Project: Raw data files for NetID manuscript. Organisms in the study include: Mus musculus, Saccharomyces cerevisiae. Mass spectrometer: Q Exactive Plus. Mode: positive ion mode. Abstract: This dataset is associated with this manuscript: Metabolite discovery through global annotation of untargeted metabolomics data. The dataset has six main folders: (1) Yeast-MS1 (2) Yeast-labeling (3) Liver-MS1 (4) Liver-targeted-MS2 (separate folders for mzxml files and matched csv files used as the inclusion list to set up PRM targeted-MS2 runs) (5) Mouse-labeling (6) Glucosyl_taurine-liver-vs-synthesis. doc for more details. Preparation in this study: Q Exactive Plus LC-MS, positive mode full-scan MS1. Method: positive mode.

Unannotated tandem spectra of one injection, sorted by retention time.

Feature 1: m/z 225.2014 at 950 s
- > 20 %: 56.0498, 74.0785, 84.0808, 86.0600, 89.0701, 89.0975, 104.0705, 135.0803, 138.0661, 176.9691

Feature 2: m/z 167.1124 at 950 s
- > 20 %: 81.0447, 93.0699, 107.0855, 119.0896, 121.0164, 121.0760, 122.0712, 139.0270, 144.0324, 149.0709

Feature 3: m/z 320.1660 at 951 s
- > 20 %: 78.0283, 80.0240, 88.0578, 96.9952, 109.0648, 128.9535, 154.0861
- 5–20 %: 74.0785, 81.0699, 122.0256

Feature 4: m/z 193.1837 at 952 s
- > 20 %: 72.0807, 74.0785, 83.0603, 88.0756, 102.0734, 113.0805, 115.9641, 128.0994, 134.0811, 157.0978

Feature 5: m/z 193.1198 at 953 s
- > 20 %: 72.0808, 83.0603, 88.0757, 88.0941, 113.0805, 115.0542, 115.9641, 128.0994, 134.0811, 157.0978

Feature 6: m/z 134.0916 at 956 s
- > 20 %: 81.0699, 86.0964, 87.0544, 87.0819
- 5–20 %: 80.0494, 87.0738, 88.0578, 107.0603, 116.1070
- ≤ 5 %: 93.0447

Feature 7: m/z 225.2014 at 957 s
- > 20 %: 74.0785, 84.0808, 88.0578, 89.0975, 104.0705, 121.0874, 176.9691
- 5–20 %: 56.0498, 86.0600, 138.0661

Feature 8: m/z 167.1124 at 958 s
- > 20 %: 81.0447, 93.0699, 107.0855, 119.0896, 121.0164, 121.0760, 122.0712, 139.0269, 139.0975, 149.0709

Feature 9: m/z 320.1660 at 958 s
- > 20 %: 78.0283, 80.0240, 81.0699, 88.0578, 109.0648, 122.0256, 128.9534, 154.0861
- 5–20 %: 88.0756, 127.0753

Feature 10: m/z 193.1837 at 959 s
- > 20 %: 88.0942, 89.0701
- 5–20 %: 74.0785, 76.0942, 83.0603, 89.0975, 90.1098, 117.1199, 128.0995, 134.0811

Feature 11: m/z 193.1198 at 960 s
- > 20 %: 88.0942, 89.0700
- 5–20 %: 74.0785, 76.0942, 90.1098, 117.1199, 134.0811
- ≤ 5 %: 89.0975, 113.0804, 128.0994

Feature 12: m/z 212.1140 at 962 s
- > 20 %: 89.0975, 91.0542, 108.0807, 115.0880, 126.0913, 130.1226, 154.0861
- 5–20 %: 88.0578, 136.0756, 136.1064

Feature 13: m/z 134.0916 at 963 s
- > 20 %: 86.0964, 87.0544, 87.0818
- 5–20 %: 80.0494, 81.0698, 87.0737, 88.0577, 107.0603, 116.1069
- ≤ 5 %: 72.0807

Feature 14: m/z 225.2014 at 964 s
- > 20 %: 56.0497, 74.0785, 84.0807, 89.0975, 95.0854, 96.9952, 104.0705, 122.0811, 135.0803, 176.9691

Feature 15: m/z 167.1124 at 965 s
- > 20 %: 81.0447, 93.0699, 107.0855, 109.0648, 119.0896, 121.0164, 121.0760, 122.0712, 139.0269, 149.0709

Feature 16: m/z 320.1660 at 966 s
- > 20 %: 80.0240, 88.0577, 109.0648, 128.9535, 154.0861
- 5–20 %: 78.0282, 81.0698, 96.9952, 122.0256, 137.0597

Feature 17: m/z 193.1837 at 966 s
- > 20 %: 88.0942, 89.0700
- 5–20 %: 74.0785, 76.0942, 90.1098, 117.1198
- ≤ 5 %: 89.0974

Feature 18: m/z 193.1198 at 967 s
- > 20 %: 88.0942, 89.0700
- 5–20 %: 74.0785, 76.0942, 90.1098, 117.1198
- ≤ 5 %: 89.0974

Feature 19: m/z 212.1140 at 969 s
- > 20 %: 89.0975, 91.0542, 108.0807, 126.0913, 154.0861
- 5–20 %: 88.0578, 124.1121, 130.1226, 135.1222, 136.1064

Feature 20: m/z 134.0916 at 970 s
- > 20 %: 86.0964, 87.0544, 87.0819
- 5–20 %: 72.0807, 81.0699, 87.0737, 88.0578, 93.0447, 107.0603, 116.1069

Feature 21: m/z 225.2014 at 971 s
- > 20 %: 56.0497, 74.0785, 84.0807, 86.0600, 95.0854, 96.9951, 104.0705, 135.0803, 176.9691
- 5–20 %: 122.0811

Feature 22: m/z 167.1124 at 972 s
- > 20 %: 81.0447, 93.0699, 107.0855, 119.0896, 121.0164, 121.0760, 122.0712, 139.0270, 144.0324, 149.0709

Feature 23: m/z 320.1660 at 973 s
- > 20 %: 80.0240, 81.0699, 88.0578, 109.0648, 154.0862
- 5–20 %: 78.0283, 83.0855, 96.9952, 128.9535, 137.0598

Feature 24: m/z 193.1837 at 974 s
- > 20 %: 88.0942, 89.0700
- 5–20 %: 74.0785, 76.0942, 90.1097, 117.1198
- ≤ 5 %: 89.0974

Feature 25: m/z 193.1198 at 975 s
- > 20 %: 88.0942, 89.0700
- 5–20 %: 74.0785, 76.0942, 90.1097, 117.1198
- ≤ 5 %: 89.0974

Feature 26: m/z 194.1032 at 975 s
- > 20 %: 58.0654, 89.0975, 135.0440
- 5–20 %: 74.0785, 76.0942, 88.0942, 89.0700, 91.1132, 107.0491, 117.1199

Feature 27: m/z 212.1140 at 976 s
- > 20 %: 89.0975, 91.0542, 108.0807, 126.0913, 154.0861
- 5–20 %: 88.0577, 109.0648, 130.1226, 135.1223, 136.1063

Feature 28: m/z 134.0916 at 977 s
- > 20 %: 86.0964, 87.0544
- 5–20 %: 81.0699, 87.0738, 87.0819, 88.0578, 107.0603, 116.1070
- ≤ 5 %: 72.0808, 80.0494

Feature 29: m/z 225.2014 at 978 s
- > 20 %: 56.0498, 74.0785, 81.0699, 84.0808, 96.9952, 104.0705, 135.0804, 176.9692
- 5–20 %: 93.0698, 122.0811

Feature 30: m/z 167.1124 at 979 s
- > 20 %: 81.0447, 93.0699, 107.0855, 119.0896, 121.0165, 121.0760, 122.0712, 139.0270, 139.0974, 149.0709

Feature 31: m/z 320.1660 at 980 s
- > 20 %: 80.0240, 81.0699, 88.0578, 109.0648, 154.0862
- 5–20 %: 83.0855, 96.9952, 122.0257, 137.0597, 160.9014

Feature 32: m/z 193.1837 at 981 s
- > 20 %: 88.0942, 89.0700
- 5–20 %: 74.0785, 76.0942, 90.1097, 117.1198
- ≤ 5 %: 89.0974

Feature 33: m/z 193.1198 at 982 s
- > 20 %: 88.0942, 89.0700
- 5–20 %: 74.0785, 76.0942, 90.1098, 117.1199
- ≤ 5 %: 89.0974

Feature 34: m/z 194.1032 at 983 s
- > 20 %: 58.0654, 89.0975, 135.0440
- 5–20 %: 74.0785, 76.0942, 88.0942, 89.0701, 91.1132, 107.0491, 117.1199

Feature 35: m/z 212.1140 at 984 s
- > 20 %: 89.0975, 91.0542, 108.0807, 126.0913, 130.1226, 154.0862
- 5–20 %: 88.0578, 109.0648, 135.1223, 136.0757

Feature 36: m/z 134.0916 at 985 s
- > 20 %: 86.0964
- 5–20 %: 80.0494, 81.0699, 87.0544, 87.0738, 87.0819, 88.0578, 107.0603, 116.1070
- ≤ 5 %: 72.0808

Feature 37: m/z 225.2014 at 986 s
- > 20 %: 56.0498, 74.0786, 84.0808, 86.0600, 93.0699, 96.9952, 104.0705, 122.0812, 135.0804, 176.9692

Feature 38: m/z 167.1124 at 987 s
- > 20 %: 81.0447, 81.0699, 93.0698, 107.0855, 119.0896, 121.0164, 121.0760, 122.0712, 139.0270, 149.0708

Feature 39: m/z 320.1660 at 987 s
- > 20 %: 80.0240, 81.0699, 88.0578, 109.0648, 154.0862
- 5–20 %: 83.0854, 84.0807, 126.0913, 127.0752, 137.0596

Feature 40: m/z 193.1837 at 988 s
- > 20 %: 88.0941, 89.0700
- 5–20 %: 74.0785, 76.0942, 90.1098, 117.1198
- ≤ 5 %: 89.0974

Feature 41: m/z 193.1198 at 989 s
- > 20 %: 88.0942, 89.0700
- 5–20 %: 74.0785, 76.0942, 90.1098, 117.1198
- ≤ 5 %: 89.0974

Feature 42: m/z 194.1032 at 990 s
- > 20 %: 58.0654, 89.0975, 135.0440
- 5–20 %: 88.0942, 89.0701, 107.0491, 117.1199, 118.0318, 148.1120
- ≤ 5 %: 76.0942

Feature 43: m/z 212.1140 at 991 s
- > 20 %: 72.0807, 81.0699, 83.0854, 88.0578, 89.0975, 91.0542, 108.0807, 126.0913, 130.1226, 154.0861

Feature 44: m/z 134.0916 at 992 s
- > 20 %: 86.0964, 87.0544
- 5–20 %: 80.0494, 81.0699, 87.0738, 87.0819, 88.0578, 107.0603, 116.1070
- ≤ 5 %: 93.0447

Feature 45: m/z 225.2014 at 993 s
- > 20 %: 56.0498, 74.0785, 84.0807, 86.0600, 95.0854, 96.9951, 104.0705, 122.0811, 135.0803, 176.9692

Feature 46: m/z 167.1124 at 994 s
- > 20 %: 81.0447, 93.0699, 107.0855, 119.0896, 121.0164, 121.0760, 121.1011, 122.0712, 139.0270, 149.0709

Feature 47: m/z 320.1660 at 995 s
- > 20 %: 80.0240, 81.0698, 88.0577, 109.0648, 141.0784, 154.0861
- 5–20 %: 78.0282, 83.0855, 96.9952, 126.0913

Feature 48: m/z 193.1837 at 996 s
- > 20 %: 88.0941, 89.0700
- 5–20 %: 74.0785, 76.0942, 90.1098, 117.1198
- ≤ 5 %: 89.0974

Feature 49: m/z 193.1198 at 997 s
- > 20 %: 88.0941, 89.0700
- 5–20 %: 74.0785, 76.0942, 90.1098, 117.1198
- ≤ 5 %: 89.0974

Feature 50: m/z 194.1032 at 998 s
- > 20 %: 58.0654, 135.0439
- 5–20 %: 89.0975, 107.0491, 118.0318, 148.1119
- ≤ 5 %: 88.0941, 89.0700, 176.1068

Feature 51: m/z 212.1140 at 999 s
- > 20 %: 74.0785, 75.0756, 89.0975, 91.0542, 92.0939, 108.0807, 126.0913, 154.0861
- 5–20 %: 91.0969, 121.0873

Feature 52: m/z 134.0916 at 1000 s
- > 20 %: 81.0698, 86.0964, 87.0544
- 5–20 %: 80.0494, 87.0737, 87.0818, 88.0577, 107.0603, 116.1069
- ≤ 5 %: 72.0807

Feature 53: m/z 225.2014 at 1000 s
- > 20 %: 56.0497, 74.0785, 84.0807, 86.0599, 93.0698, 95.0855, 96.9951, 104.0705, 135.0803, 176.9691

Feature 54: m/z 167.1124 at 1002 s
- > 20 %: 81.0447, 93.0698, 107.0855, 119.0895, 121.0164, 121.0760, 121.1011, 122.0712, 149.0264, 149.0708

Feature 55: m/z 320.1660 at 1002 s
- > 20 %: 80.0240, 88.0577, 109.0648, 154.0861
- 5–20 %: 81.0698, 83.0854, 84.0807, 96.9951, 126.0914, 141.0784

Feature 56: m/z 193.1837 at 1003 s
- > 20 %: 88.0941, 89.0700
- 5–20 %: 74.0785, 76.0942, 90.1098, 117.1198
- ≤ 5 %: 89.0974, 134.0810

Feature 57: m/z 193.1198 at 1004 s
- > 20 %: 88.0941, 89.0700
- 5–20 %: 74.0785, 76.0942, 90.1098, 117.1198
- ≤ 5 %: 89.0975, 128.0994, 134.0810

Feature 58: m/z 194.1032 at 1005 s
- > 20 %: 58.0654, 135.0439
- 5–20 %: 72.0718, 89.0975, 107.0491, 118.0318, 148.1119
- ≤ 5 %: 176.0705, 176.1068

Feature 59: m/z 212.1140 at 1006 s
- > 20 %: 72.0807, 74.0785, 75.0756, 89.0975, 91.0542, 92.0939, 108.0807, 124.1120, 126.0912, 154.0861

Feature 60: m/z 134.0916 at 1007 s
- > 20 %: 81.0698, 86.0963, 87.0544, 87.0818
- 5–20 %: 80.0494, 87.0737, 88.0577, 93.0447, 107.0603, 116.1069

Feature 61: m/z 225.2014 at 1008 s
- > 20 %: 56.0498, 74.0785, 81.0698, 84.0807, 86.0600, 95.0855, 96.9951, 104.0706, 122.0811, 176.9691

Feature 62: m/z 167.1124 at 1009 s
- > 20 %: 81.0447, 93.0698, 107.0855, 119.0896, 121.0164, 121.0760, 121.1011, 122.0712, 139.0270, 149.0708

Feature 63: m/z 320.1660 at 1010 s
- > 20 %: 74.0785, 80.0240, 81.0699, 88.0578, 109.0648, 154.0861
- 5–20 %: 84.0807, 96.9951, 128.9534, 137.0596

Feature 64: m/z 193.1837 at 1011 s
- > 20 %: 88.0941, 89.0700
- 5–20 %: 72.0718, 72.0807, 74.0785, 76.0942, 90.1098, 117.1198, 134.0811
- ≤ 5 %: 83.0603

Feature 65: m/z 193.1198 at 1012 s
- > 20 %: 88.0942, 89.0700
- 5–20 %: 74.0785, 76.0942, 90.1098, 117.1199, 128.0994, 134.0811
- ≤ 5 %: 72.0718, 72.0807

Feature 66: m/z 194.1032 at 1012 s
- > 20 %: 58.0654, 135.0439
- 5–20 %: 72.0718, 76.0780, 107.0491, 148.1119
- ≤ 5 %: 89.0975, 118.0318, 119.0806, 176.1068

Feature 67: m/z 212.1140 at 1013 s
- > 20 %: 74.0785, 75.0755, 89.0975, 91.0541, 92.0940, 108.0807, 126.0912, 130.1225, 154.0861
- 5–20 %: 124.1120

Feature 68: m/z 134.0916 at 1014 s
- > 20 %: 73.0752, 74.0592, 81.0699, 86.0964, 87.0819
- 5–20 %: 61.0592, 74.0785, 75.0626, 87.0738, 107.0603

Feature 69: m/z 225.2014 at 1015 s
- > 20 %: 61.0591, 74.0785, 121.0873
- 5–20 %: 117.1036, 135.1141, 164.1124, 181.1389
- ≤ 5 %: 75.0625, 76.0941

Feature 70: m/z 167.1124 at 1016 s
- > 20 %: 81.0447, 93.0699, 107.0855, 109.0648, 121.0164, 121.0760, 122.0712, 139.0269, 139.0977, 149.0709

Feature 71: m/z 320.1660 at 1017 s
- > 20 %: 74.0785, 80.0240, 81.0698, 88.0578, 91.1132, 96.9951, 109.0648, 154.0862
- 5–20 %: 84.0807, 88.0756

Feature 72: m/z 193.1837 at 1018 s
- > 20 %: 88.0942, 89.0700
- 5–20 %: 74.0785, 76.0942, 83.0603, 90.1098, 113.0804, 117.1198, 128.0995, 134.0811

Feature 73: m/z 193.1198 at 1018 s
- > 20 %: 88.0942, 89.0701
- 5–20 %: 72.0807, 74.0785, 76.0942, 83.0603, 90.1098, 117.1199, 128.0995, 134.0811

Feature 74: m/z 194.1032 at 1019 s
- > 20 %: 58.0654, 135.0440
- 5–20 %: 72.0718, 89.0975, 107.0491, 148.1119
- ≤ 5 %: 176.0705, 176.1068

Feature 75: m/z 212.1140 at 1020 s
- > 20 %: 72.0808, 74.0785, 75.0756, 89.0975, 91.0542, 108.0807, 124.1120, 126.0914, 130.1227, 154.0862

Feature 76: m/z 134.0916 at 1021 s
- > 20 %: 73.0752, 74.0592, 81.0699, 86.0964, 87.0819, 87.0908, 88.0942
- 5–20 %: 74.0785, 75.0626, 87.0738

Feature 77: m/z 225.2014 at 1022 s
- > 20 %: 61.0592, 74.0785, 121.0873
- 5–20 %: 117.1037, 135.1142, 164.1124, 181.1389
- ≤ 5 %: 75.0625, 76.0941

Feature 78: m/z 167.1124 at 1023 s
- > 20 %: 81.0447, 93.0699, 107.0855, 119.0896, 121.0165, 121.0760, 122.0712, 139.0270, 149.0264, 149.0709

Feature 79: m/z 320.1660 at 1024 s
- > 20 %: 74.0785, 80.0240, 81.0699, 88.0578, 109.0648, 154.0862
- 5–20 %: 89.0974, 91.1132, 96.9951, 141.0784

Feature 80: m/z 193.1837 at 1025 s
- > 20 %: 88.0942, 89.0701
- 5–20 %: 72.0808, 74.0785, 76.0942, 83.0603, 90.1098, 117.1199, 128.0995, 134.0811

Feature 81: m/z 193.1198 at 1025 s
- > 20 %: 88.0942, 89.0701
- 5–20 %: 72.0808, 74.0785, 76.0942, 83.0603, 90.1098, 117.1199, 134.0811, 157.0978

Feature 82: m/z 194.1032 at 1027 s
- > 20 %: 58.0654, 89.0975, 135.0440
- 5–20 %: 107.0491, 148.1120, 148.1346
- ≤ 5 %: 72.0718, 136.1064, 176.0704, 176.1069

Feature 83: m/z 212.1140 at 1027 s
- > 20 %: 72.0808, 74.0785, 89.0975, 91.0542, 108.0807, 126.0913, 130.1226, 154.0862
- 5–20 %: 81.0699, 124.1122

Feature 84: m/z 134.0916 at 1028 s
- > 20 %: 74.0592, 81.0699, 86.0964, 87.0819, 87.0908, 88.0942
- 5–20 %: 73.0752, 87.0545, 87.0738, 107.0603

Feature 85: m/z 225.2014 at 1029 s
- > 20 %: 61.0592, 74.0785, 121.0873
- 5–20 %: 117.1036, 135.1142, 164.0671, 164.1124, 181.1389, 182.0777
- ≤ 5 %: 76.0942

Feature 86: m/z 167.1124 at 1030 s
- > 20 %: 81.0447, 93.0699, 107.0855, 109.0648, 121.0164, 121.0760, 122.0712, 139.0974, 149.0263, 149.0709

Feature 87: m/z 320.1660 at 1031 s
- > 20 %: 74.0786, 80.0240, 81.0699, 96.9952, 109.0648, 137.0597, 154.0861
- 5–20 %: 78.0283, 83.0855, 88.0578

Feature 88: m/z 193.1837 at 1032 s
- > 20 %: 88.0942, 89.0701
- 5–20 %: 72.0808, 74.0785, 76.0942, 83.0603, 90.1098, 117.1199, 128.0995, 134.0811

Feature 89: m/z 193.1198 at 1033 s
- > 20 %: 88.0942, 89.0701
- 5–20 %: 72.0808, 74.0785, 76.0942, 83.0603, 90.1098, 117.1199, 128.0995, 134.0811

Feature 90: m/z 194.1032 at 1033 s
- > 20 %: 58.0654, 135.0440
- 5–20 %: 89.0975, 107.0491, 148.1120, 148.1346
- ≤ 5 %: 118.0318, 176.0705, 176.1069

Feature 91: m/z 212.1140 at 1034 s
- > 20 %: 72.0807, 91.0542, 108.0807, 126.0913, 130.1228, 154.0861, 166.0862
- 5–20 %: 67.0543, 95.0856, 136.0757

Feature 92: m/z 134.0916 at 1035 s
- > 20 %: 81.0699, 86.0964, 87.0738, 87.0819, 87.0908, 88.0941
- 5–20 %: 73.0752, 74.0592, 87.0544, 107.0603

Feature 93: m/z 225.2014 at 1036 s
- > 20 %: 61.0592, 74.0785, 121.0873
- 5–20 %: 62.9819, 87.9963, 117.1037, 135.1142, 164.0671, 181.1389, 182.0777

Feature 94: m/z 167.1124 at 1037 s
- > 20 %: 79.0542, 81.0447, 93.0699, 107.0855, 109.0648, 121.0164, 121.0760, 122.0712, 139.0977, 149.0709

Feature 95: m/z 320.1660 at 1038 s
- > 20 %: 80.0240, 81.0698, 88.0578, 109.0648, 154.0862
- 5–20 %: 74.0785, 96.9952, 126.0913, 137.0596, 141.0784

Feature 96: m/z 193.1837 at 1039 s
- > 20 %: 88.0942, 134.0811
- 5–20 %: 72.0807, 74.0785, 76.0942, 83.0603, 89.0700, 90.1098, 117.1199, 128.0994

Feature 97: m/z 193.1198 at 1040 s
- > 20 %: 74.0785, 88.0942, 89.0700
- 5–20 %: 72.0808, 76.0942, 83.0603, 90.1098, 117.1199, 128.0995, 134.0811

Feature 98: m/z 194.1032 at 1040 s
- > 20 %: 58.0654, 135.0440
- 5–20 %: 89.0975, 107.0491, 118.0318, 148.1120, 176.1069
- ≤ 5 %: 149.0597, 176.0705

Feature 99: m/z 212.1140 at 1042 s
- > 20 %: 55.0545, 89.0975, 91.0542, 108.0807, 109.0648, 124.1121, 126.0913, 130.1226, 136.0756, 154.0861

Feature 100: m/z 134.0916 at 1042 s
- > 20 %: 81.0699, 86.0964, 87.0819
- 5–20 %: 74.0592, 87.0544, 87.0738, 87.0908, 88.0941, 107.0603, 116.1070
